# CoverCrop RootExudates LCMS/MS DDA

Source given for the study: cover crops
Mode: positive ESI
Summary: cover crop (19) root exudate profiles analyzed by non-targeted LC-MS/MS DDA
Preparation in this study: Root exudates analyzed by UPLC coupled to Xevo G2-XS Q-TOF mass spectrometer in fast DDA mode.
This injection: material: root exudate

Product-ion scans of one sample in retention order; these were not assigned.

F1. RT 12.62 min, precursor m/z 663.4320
73.069,59; 122.110,45; 173.123,59; 191.019,61; 270.205,49; 296.094,57; 308.898,86; 312.083,45; 329.009,49; 381.316,59; 416.218,67; 416.293,49; 425.155,65; 484.306,45; 486.054,55; 495.277,45; 520.206,61; 529.348,65; 551.304,86; 551.339,90; 614.442,51; 616.204,51; 623.436,53; 636.384,59; 636.431,47; 647.099,100; 647.199,69; 651.177,51

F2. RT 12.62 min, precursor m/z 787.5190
149.099,8; 233.813,5; 289.855,4; 294.235,5; 315.178,5; 320.167,7; 370.126,4; 384.176,4; 486.236,4; 487.830,7; 520.327,9; 544.211,4; 548.612,4; 568.161,4; 582.404,4; 622.399,4; 659.271,4; 669.220,4; 694.421,7; 695.285,4; 702.322,4; 703.405,5; 751.540,5; 756.248,14; 759.013,5; 765.445,4; 779.037,5; 787.527,100

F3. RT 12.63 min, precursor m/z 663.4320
103.078,25; 103.985,23; 219.111,27; 265.176,18; 279.149,15; 307.219,23; 321.246,22; 371.141,16; 373.140,16; 379.214,19; 416.256,15; 424.354,15; 433.302,32; 443.033,18; 474.505,33; 491.291,18; 502.296,22; 505.299,25; 552.135,15; 580.992,22; 597.459,100; 601.371,17; 633.259,17; 635.223,17; 649.053,41; 650.898,23; 651.516,18; 659.431,15

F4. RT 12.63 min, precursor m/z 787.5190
235.121,85; 305.216,49; 330.076,73; 371.227,46; 392.305,46; 399.244,63; 420.307,51; 425.108,54; 446.340,61; 463.099,59; 491.264,100; 504.220,49; 529.224,46; 542.121,44; 582.200,49; 612.127,59; 620.470,44; 648.458,59; 655.553,56; 663.940,49; 671.363,46; 689.458,44; 719.523,44; 753.100,59; 766.021,56; 780.048,100

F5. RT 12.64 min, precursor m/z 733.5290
64.984,43; 151.113,41; 160.076,46; 175.135,43; 215.139,48; 223.148,100; 233.180,48; 252.157,48; 299.126,43; 351.214,57; 355.730,76; 407.340,63; 429.130,54; 447.281,50; 459.157,54; 473.260,48; 495.340,89; 495.941,50; 501.565,61; 567.419,46; 569.888,61; 576.378,46; 640.341,46; 650.116,43; 654.744,98; 672.413,43; 716.360,48; 717.529,46

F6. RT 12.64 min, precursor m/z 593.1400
105.040,6; 116.082,7; 147.061,7; 160.074,5; 204.137,7; 207.040,6; 221.087,11; 222.081,5; 250.174,7; 253.145,6; 266.995,22; 267.007,17; 268.000,6; 282.046,6; 289.169,7; 335.206,6; 355.072,100; 356.066,18; 356.078,29; 375.155,9; 390.200,7; 400.998,14; 405.208,6; 415.040,10; 489.402,9; 533.271,6; 537.337,6; 572.035,7

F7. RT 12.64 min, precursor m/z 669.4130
115.074,23; 151.112,29; 160.082,30; 174.024,37; 181.031,25; 236.179,33; 249.074,28; 293.193,22; 311.297,37; 312.090,30; 408.937,32; 437.377,32; 444.146,28; 468.091,39; 476.263,23; 508.150,33; 508.241,23; 519.397,23; 524.367,26; 547.696,47; 576.423,36; 585.261,21; 629.977,27; 641.415,24; 641.434,78; 652.373,26; 662.496,22; 669.408,100

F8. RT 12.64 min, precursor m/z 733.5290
165.098,100; 175.143,73; 266.106,45; 268.059,82; 324.723,48; 389.249,45; 392.147,50; 398.952,68; 415.714,43; 445.277,52; 452.008,61; 507.143,48; 545.389,48; 567.163,57; 575.245,43; 585.483,70; 649.525,48; 655.405,57; 688.385,50; 729.799,75

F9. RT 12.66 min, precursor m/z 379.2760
69.067,10; 81.071,15; 83.085,26; 86.063,9; 93.070,22; 95.088,38; 97.099,11; 97.104,32; 107.087,16; 109.103,21; 111.087,11; 111.117,23; 114.091,19; 121.099,9; 125.098,9; 128.106,10; 135.116,29; 137.131,12; 142.125,9; 149.131,16; 149.141,9; 163.151,18; 177.167,8; 247.243,10; 303.309,18; 321.321,13; 338.341,100; 339.342,11

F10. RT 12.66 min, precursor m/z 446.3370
111.042,42; 135.119,77; 137.094,44; 147.067,42; 193.093,65; 221.086,88; 223.131,40; 235.130,44; 246.188,44; 247.166,63; 259.164,52; 277.136,40; 280.204,42; 329.129,44; 341.020,83; 342.017,100; 343.008,65; 360.212,50; 360.320,58; 382.129,50; 386.279,81; 393.358,54; 405.315,96; 405.360,50; 406.235,50; 407.247,63; 414.066,42; 428.311,48

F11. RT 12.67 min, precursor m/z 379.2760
69.069,9; 81.072,12; 83.085,7; 83.090,10; 95.081,7; 95.091,17; 97.099,9; 97.104,14; 100.080,8; 107.085,17; 109.106,11; 111.080,8; 114.090,8; 121.102,14; 125.098,8; 135.121,19; 137.134,7; 139.111,8; 142.126,7; 149.134,27; 163.151,12; 303.306,12; 304.317,12; 321.313,10; 322.317,7; 338.343,100; 339.341,9; 339.356,11

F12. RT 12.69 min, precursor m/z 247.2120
67.053,6; 79.057,11; 93.069,10; 93.074,9; 95.085,20; 95.090,25; 105.074,8; 107.064,19; 107.086,6; 117.035,11; 119.084,7; 119.091,10; 121.103,22; 124.084,44; 124.091,100; 125.096,7; 141.009,6; 141.015,11; 148.081,6; 149.084,8; 187.106,7; 187.163,18; 203.091,9; 207.030,18; 218.086,7; 219.098,8; 219.111,7; 229.172,9

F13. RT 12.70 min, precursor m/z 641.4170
640.920,2; 640.948,1; 641.432,100

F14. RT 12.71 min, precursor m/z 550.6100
89.059,49; 99.116,47; 107.978,49; 170.134,100; 184.074,35; 201.143,35; 205.126,53; 226.155,35; 247.089,35; 248.050,58; 291.112,35; 309.087,35; 311.045,35; 315.123,35; 329.192,42; 365.214,61; 378.207,49; 384.203,39; 404.353,56; 441.654,35; 450.359,37; 460.319,39; 467.370,35; 475.678,98; 491.403,40; 509.335,67; 510.337,63; 532.492,37

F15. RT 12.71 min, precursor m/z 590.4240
101.060,15; 117.092,21; 123.119,15; 146.048,23; 214.975,18; 221.018,15; 239.026,18; 240.201,37; 324.288,17; 333.249,30; 335.229,19; 398.176,13; 401.220,17; 416.230,19; 427.154,13; 432.170,13; 440.270,14; 463.906,14; 489.186,24; 509.186,14; 526.192,15; 528.225,13; 543.357,14; 549.285,15; 553.345,31; 560.210,18; 586.328,25; 590.432,100

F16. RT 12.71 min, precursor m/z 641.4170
640.928,3; 641.433,100

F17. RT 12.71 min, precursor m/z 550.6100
164.021,42; 176.151,69; 177.014,50; 189.127,38; 191.189,52; 213.096,44; 227.017,40; 236.946,38; 274.967,38; 286.247,40; 307.228,42; 308.104,58; 314.166,50; 323.218,38; 324.109,100; 330.234,38; 376.355,46; 382.210,67; 446.202,56; 449.299,63; 450.123,69; 462.362,46; 463.281,62; 469.206,52; 476.298,85; 481.232,40; 535.386,92; 540.102,46

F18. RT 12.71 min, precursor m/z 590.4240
101.057,10; 101.064,8; 133.085,9; 139.082,8; 160.081,12; 195.142,9; 219.055,7; 238.109,9; 276.181,13; 281.842,9; 305.169,8; 312.090,9; 313.204,8; 320.189,7; 329.238,9; 418.169,10; 425.326,10; 439.352,10; 490.362,8; 513.076,9; 528.254,9; 530.937,8; 564.381,11; 578.018,10; 590.426,100

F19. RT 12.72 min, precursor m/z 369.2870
69.032,27; 81.071,31; 87.025,36; 95.089,48; 96.094,25; 111.118,25; 123.048,41; 136.125,26; 137.128,25; 149.059,43; 157.106,36; 169.056,31; 193.089,29; 193.165,61; 217.119,45; 219.159,38; 221.213,42; 249.161,36; 259.251,35; 271.199,30; 295.228,47; 297.171,46; 308.077,29; 322.125,27; 329.287,68; 351.211,27; 351.253,32; 369.290,100

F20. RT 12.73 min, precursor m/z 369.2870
81.070,37; 83.013,44; 87.029,25; 91.055,25; 95.083,28; 109.103,28; 111.053,37; 117.039,28; 123.113,27; 125.106,65; 137.053,30; 165.088,37; 179.072,39; 186.069,32; 202.919,25; 207.223,34; 214.973,27; 217.158,28; 223.131,27; 228.096,41; 230.121,34; 241.097,27; 260.243,31; 275.136,27; 277.060,28; 285.180,32; 311.250,35; 352.308,100

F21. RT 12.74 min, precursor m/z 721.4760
117.090,53; 177.136,100; 231.164,67; 292.192,49; 319.133,42; 321.244,47; 331.195,56; 348.180,47; 397.279,77; 403.897,74; 404.164,51; 426.185,42; 437.323,42; 442.167,84; 452.780,56; 462.152,72; 475.251,72; 498.172,60; 519.385,49; 561.179,70; 565.435,47; 622.487,65; 647.487,42; 660.413,56; 686.417,47; 692.298,72; 692.400,49; 692.448,51

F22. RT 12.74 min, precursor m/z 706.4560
188.065,7; 211.124,9; 216.166,13; 232.124,7; 271.139,7; 301.069,9; 323.193,19; 335.229,8; 341.326,8; 443.290,8; 451.284,14; 464.294,9; 469.219,8; 476.351,9; 479.311,7; 491.384,11; 503.989,7; 519.377,8; 539.267,16; 562.846,11; 574.273,8; 575.268,8; 617.270,9; 642.317,18; 661.365,7; 676.478,15; 677.934,10; 706.449,100

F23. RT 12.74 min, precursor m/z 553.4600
106.067,55; 180.109,58; 196.127,67; 201.123,61; 258.106,73; 259.114,76; 279.108,58; 292.038,70; 293.162,100; 293.174,85; 336.352,64; 362.154,58; 367.202,64; 369.313,76; 386.165,58; 406.224,58; 422.430,85; 426.697,55; 473.148,61; 477.347,58; 509.372,64; 512.345,61; 536.404,76

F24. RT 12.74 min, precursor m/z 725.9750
131.079,89; 147.100,37; 160.076,34; 175.139,42; 185.085,34; 220.987,42; 297.175,35; 302.721,39; 334.221,66; 339.208,47; 341.301,48; 492.749,35; 506.353,48; 511.782,35; 516.091,40; 544.158,45; 548.247,53; 615.248,40; 647.174,63; 664.356,69; 668.475,44; 683.456,45; 685.568,50; 692.970,100; 696.437,39; 705.984,48; 708.508,40; 711.367,42

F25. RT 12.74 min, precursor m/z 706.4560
134.108,6; 159.082,6; 244.068,8; 257.143,7; 281.173,5; 320.271,6; 333.163,9; 372.158,13; 391.796,8; 406.182,5; 425.104,5; 431.280,9; 438.269,6; 440.188,5; 500.848,7; 533.375,5; 535.347,8; 554.334,6; 563.734,7; 565.501,5; 589.403,19; 644.305,7; 661.508,11; 663.434,6; 670.464,5; 670.948,6; 677.964,7; 706.448,100

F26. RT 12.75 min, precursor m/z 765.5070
121.069,1; 130.065,1; 145.055,1; 160.073,1; 219.085,1; 302.188,1; 366.263,1; 370.235,1; 375.329,1; 391.344,1; 409.263,1; 447.293,3; 460.228,1; 475.321,1; 491.310,1; 525.976,3; 534.781,1; 557.582,1; 581.376,1; 582.388,1; 588.252,1; 598.336,2; 607.372,1; 638.426,1; 681.255,1; 681.407,1; 682.084,1; 765.511,100

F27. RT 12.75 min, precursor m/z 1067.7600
126.048,37; 306.161,44; 492.140,33; 524.334,42; 564.093,35; 589.322,42; 593.220,47; 640.445,53; 654.246,39; 720.264,72; 752.807,32; 753.482,46; 761.481,32; 797.022,40; 834.085,70; 860.399,46; 877.375,37; 894.463,42; 910.272,32; 948.318,61; 994.422,49; 1010.469,60; 1016.914,82; 1037.412,32; 1047.749,47; 1050.528,32; 1056.095,100

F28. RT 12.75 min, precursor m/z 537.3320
99.119,10; 135.086,28; 141.126,10; 167.063,10; 177.112,11; 192.023,13; 259.134,11; 264.175,12; 273.106,11; 277.108,11; 281.056,12; 282.288,22; 282.301,20; 310.875,11; 323.272,13; 326.983,11; 347.174,10; 395.198,11; 413.330,46; 436.802,19; 442.211,16; 472.348,17; 479.096,15; 497.280,100; 498.296,12; 501.348,30; 520.430,11; 527.369,13

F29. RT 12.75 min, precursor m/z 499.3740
133.091,36; 144.999,48; 151.098,80; 215.945,36; 290.083,46; 315.082,44; 332.166,36; 397.122,100; 406.308,40; 415.283,42; 416.962,38; 425.305,38; 459.267,36; 465.364,68; 483.194,38

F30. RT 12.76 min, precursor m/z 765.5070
89.062,1; 99.081,1; 117.093,1; 144.075,1; 146.032,4; 174.117,1; 226.895,1; 241.150,1; 259.124,1; 261.165,1; 324.214,1; 375.134,2; 403.247,1; 433.161,1; 437.274,1; 520.203,1; 598.343,2; 602.961,1; 619.393,1; 622.221,2; 651.111,2; 669.396,1; 672.774,3; 704.119,1; 723.457,1; 724.165,1; 735.446,1; 765.516,100

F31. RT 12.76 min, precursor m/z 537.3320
81.069,6; 123.939,9; 149.021,8; 160.074,6; 225.119,6; 282.283,10; 283.259,6; 290.055,6; 322.211,6; 325.373,6; 354.052,6; 358.234,8; 364.267,6; 368.143,7; 372.169,8; 393.230,8; 396.198,7; 413.326,7; 421.240,9; 441.211,6; 461.294,20; 463.141,7; 497.283,100; 497.303,12; 497.355,6; 514.718,7; 528.353,14

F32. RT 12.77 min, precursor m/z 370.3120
69.041,13; 71.084,13; 71.088,13; 87.028,13; 91.055,17; 98.105,12; 101.061,54; 111.045,100; 111.057,18; 129.053,62; 129.077,22; 133.082,13; 153.058,28; 161.104,13; 177.127,18; 189.070,13; 204.159,25; 245.211,12; 249.256,12; 264.177,13; 264.268,18; 266.986,12; 274.232,19; 331.102,13; 353.299,12

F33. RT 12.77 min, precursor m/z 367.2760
69.070,71; 87.031,39; 107.089,100; 107.092,40; 109.104,45; 121.102,32; 135.117,63; 138.913,79; 151.151,39; 163.155,43; 177.162,50; 187.116,66; 193.119,32; 197.085,45; 235.008,35; 237.108,58; 241.132,32; 248.101,55; 251.113,43; 251.125,40; 263.125,53; 278.145,37; 308.103,35; 308.218,47; 310.265,39; 312.274,59; 326.173,39; 340.232,37

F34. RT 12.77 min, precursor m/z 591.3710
133.085,39; 145.093,31; 219.058,36; 222.110,27; 316.307,37; 322.123,27; 360.232,48; 385.066,27; 409.121,55; 414.887,31; 431.140,28; 470.804,37; 491.390,37; 509.277,72; 529.286,33; 532.302,28; 537.320,100; 546.690,40; 550.026,42; 551.331,46; 562.635,31; 578.031,34

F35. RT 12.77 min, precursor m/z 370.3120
83.050,16; 84.093,18; 87.029,33; 101.021,14; 101.060,53; 109.022,14; 109.098,17; 110.106,18; 111.038,25; 111.045,55; 111.052,51; 119.092,28; 129.050,100; 182.072,14; 187.049,14; 202.884,14; 206.951,14; 239.030,17; 245.134,17; 246.227,26; 250.070,14; 255.121,15; 267.009,20; 313.016,22; 320.242,17; 325.327,15; 329.199,16

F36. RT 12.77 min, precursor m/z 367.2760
79.055,59; 83.085,100; 95.011,65; 95.091,53; 105.068,45; 107.084,41; 118.066,43; 123.115,39; 125.095,39; 135.090,43; 135.118,47; 136.046,47; 137.097,39; 144.989,53; 145.108,67; 148.081,41; 149.127,47; 187.099,47; 208.105,73; 210.037,65; 242.091,45; 263.121,53; 269.187,39; 279.127,49; 327.122,61; 327.268,49; 333.198,39; 349.221,75

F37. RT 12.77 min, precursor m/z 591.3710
81.070,54; 160.074,43; 166.087,36; 173.079,61; 177.112,34; 211.098,32; 214.119,43; 240.079,38; 269.061,39; 270.978,41; 295.125,61; 321.137,32; 323.124,55; 383.118,100; 383.326,50; 385.378,89; 387.222,36; 440.210,54; 489.113,36; 505.352,32; 529.178,32; 534.260,36; 555.476,38; 562.378,41

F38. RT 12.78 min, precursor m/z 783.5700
94.065,5; 99.083,7; 103.073,5; 160.083,12; 286.210,6; 393.288,98; 393.308,100; 393.339,7; 394.303,53; 401.167,8; 413.269,90; 413.288,18; 414.300,5; 426.289,5; 492.976,9; 505.592,5; 581.401,12; 585.412,5; 594.484,5; 600.356,6; 609.338,6; 621.428,6; 673.395,10; 696.434,6; 722.299,6; 743.202,5; 753.282,5; 783.571,6

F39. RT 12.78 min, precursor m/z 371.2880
80.948,7; 83.048,16; 85.103,10; 97.104,7; 101.061,13; 101.069,20; 110.113,9; 111.045,100; 111.119,7; 121.109,11; 129.052,48; 129.063,31; 132.990,9; 161.135,8; 171.032,7; 178.963,7; 185.132,10; 202.010,10; 217.104,9; 219.988,20; 221.153,8; 230.873,13; 258.189,8; 262.087,8; 270.213,9; 290.244,8; 297.166,8; 317.108,10

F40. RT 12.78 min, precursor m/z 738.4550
102.053,5; 111.125,3; 133.095,4; 160.082,3; 165.089,3; 191.026,5; 197.035,3; 265.939,3; 279.160,3; 305.027,3; 416.179,3; 434.199,6; 435.126,4; 435.280,3; 450.917,3; 457.259,4; 488.324,8; 520.207,3; 552.310,3; 577.309,4; 578.338,3; 583.395,3; 593.316,3; 596.352,3; 653.177,3; 681.960,3; 684.557,4; 738.463,100

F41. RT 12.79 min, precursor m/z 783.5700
151.049,3; 158.094,3; 173.120,2; 182.054,2; 299.112,3; 368.090,3; 368.276,2; 393.301,100; 394.303,27; 410.959,3; 413.254,15; 413.272,38; 414.270,8; 439.185,3; 475.274,3; 563.378,3; 567.353,3; 574.241,3; 575.340,3; 578.924,3; 582.999,3; 625.263,4; 628.232,3; 703.218,3; 721.428,4; 742.979,3; 753.136,3; 766.999,4

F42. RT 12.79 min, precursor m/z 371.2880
83.049,14; 83.058,11; 91.022,11; 101.064,90; 111.048,100; 112.056,9; 123.112,10; 129.053,35; 129.060,30; 130.055,7; 137.039,8; 185.091,10; 200.985,8; 210.058,7; 236.057,8; 245.149,8; 257.088,7; 267.002,7; 277.162,8; 281.106,7; 312.265,24; 313.277,7; 337.299,8; 354.310,7; 354.325,8; 371.284,16

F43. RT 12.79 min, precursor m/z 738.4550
103.038,1; 135.080,2; 161.081,1; 199.140,1; 215.118,2; 261.110,2; 277.069,1; 309.195,2; 349.287,2; 389.193,2; 404.200,2; 421.164,1; 447.304,1; 469.346,2; 529.130,8; 534.963,1; 544.862,1; 562.329,2; 577.220,3; 611.234,2; 651.307,2; 675.483,2; 703.492,2; 708.371,2; 708.468,2; 708.949,2; 721.552,1; 738.460,100

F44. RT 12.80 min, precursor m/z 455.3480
189.016,3; 301.149,9; 302.141,8; 302.155,5; 322.266,4; 413.264,4; 413.279,2; 413.696,3; 414.270,100; 415.264,7; 415.281,11; 415.307,7; 420.392,2

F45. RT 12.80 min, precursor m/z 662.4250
71.084,38; 144.076,46; 166.091,42; 177.115,100; 204.061,42; 221.137,38; 245.067,40; 276.160,38; 323.706,56; 325.142,37; 331.141,46; 336.262,60; 340.180,56; 382.273,62; 423.193,40; 431.178,54; 490.379,42; 491.312,48; 532.300,38; 546.315,48; 548.353,42; 551.310,46; 557.401,37; 574.862,88; 607.409,46; 644.508,50; 645.786,38; 648.882,38

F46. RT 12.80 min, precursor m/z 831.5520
147.075,4; 149.124,4; 221.087,4; 281.052,8; 281.067,4; 295.119,3; 295.232,3; 341.011,5; 350.096,4; 355.061,9; 355.071,27; 355.089,21; 369.122,4; 377.266,4; 413.140,3; 413.271,3; 445.114,3; 489.061,3; 504.096,3; 541.408,6; 577.136,7; 765.494,3; 790.387,3; 796.658,3; 810.344,3; 818.409,3; 821.252,3; 831.554,100

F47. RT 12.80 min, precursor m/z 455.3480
115.082,7; 138.069,8; 162.081,8; 171.002,7; 171.012,11; 172.010,6; 176.122,6; 178.132,7; 189.023,11; 190.024,11; 244.877,6; 262.137,8; 267.090,9; 272.957,7; 289.103,7; 301.146,12; 302.142,25; 302.159,44; 358.345,6; 413.272,45; 413.986,7; 414.266,100; 414.281,75; 414.305,11; 415.274,40; 415.305,60; 415.327,13; 419.146,7

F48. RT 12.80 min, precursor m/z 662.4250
69.072,68; 71.087,43; 85.106,37; 117.096,38; 131.072,40; 133.093,52; 166.089,44; 175.133,49; 177.078,43; 177.105,35; 179.131,35; 189.106,49; 210.117,33; 232.127,33; 257.099,35; 289.221,95; 333.178,35; 358.203,38; 380.785,60; 402.166,40; 404.152,52; 435.236,43; 502.356,35; 622.349,35; 637.179,38; 637.798,100; 640.395,44; 653.454,43

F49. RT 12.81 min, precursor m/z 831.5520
160.091,4; 221.075,6; 221.096,6; 275.192,5; 281.048,17; 287.134,4; 333.097,5; 355.065,25; 355.080,13; 355.118,4; 369.130,5; 378.270,4; 441.305,6; 521.250,6; 676.481,4; 687.937,11; 730.960,5; 750.944,5; 753.044,5; 770.358,7; 779.457,4; 783.210,4; 796.265,4; 801.400,4; 802.279,4; 815.360,5; 820.169,4; 831.551,100

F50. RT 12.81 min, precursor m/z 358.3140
91.056,30; 94.078,32; 105.081,45; 107.085,32; 109.100,32; 110.111,57; 117.058,46; 123.112,43; 136.990,62; 144.935,37; 175.017,32; 181.054,35; 182.902,35; 200.156,54; 203.181,46; 205.172,32; 215.138,32; 216.183,71; 219.092,89; 227.796,37; 230.191,33; 300.269,100; 306.905,40; 316.230,52; 324.996,57; 330.149,43; 330.222,38; 340.308,38

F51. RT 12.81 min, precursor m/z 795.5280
186.071,43; 242.168,52; 283.839,65; 288.123,52; 291.220,41; 302.084,43; 318.991,46; 325.144,52; 349.247,41; 372.156,43; 470.256,43; 484.201,41; 492.211,43; 495.116,50; 509.196,70; 530.750,46; 546.305,63; 599.783,89; 608.115,46; 618.382,100; 625.473,57; 626.704,46; 674.106,41; 733.387,54; 752.988,87; 754.973,46; 766.507,43; 769.502,50
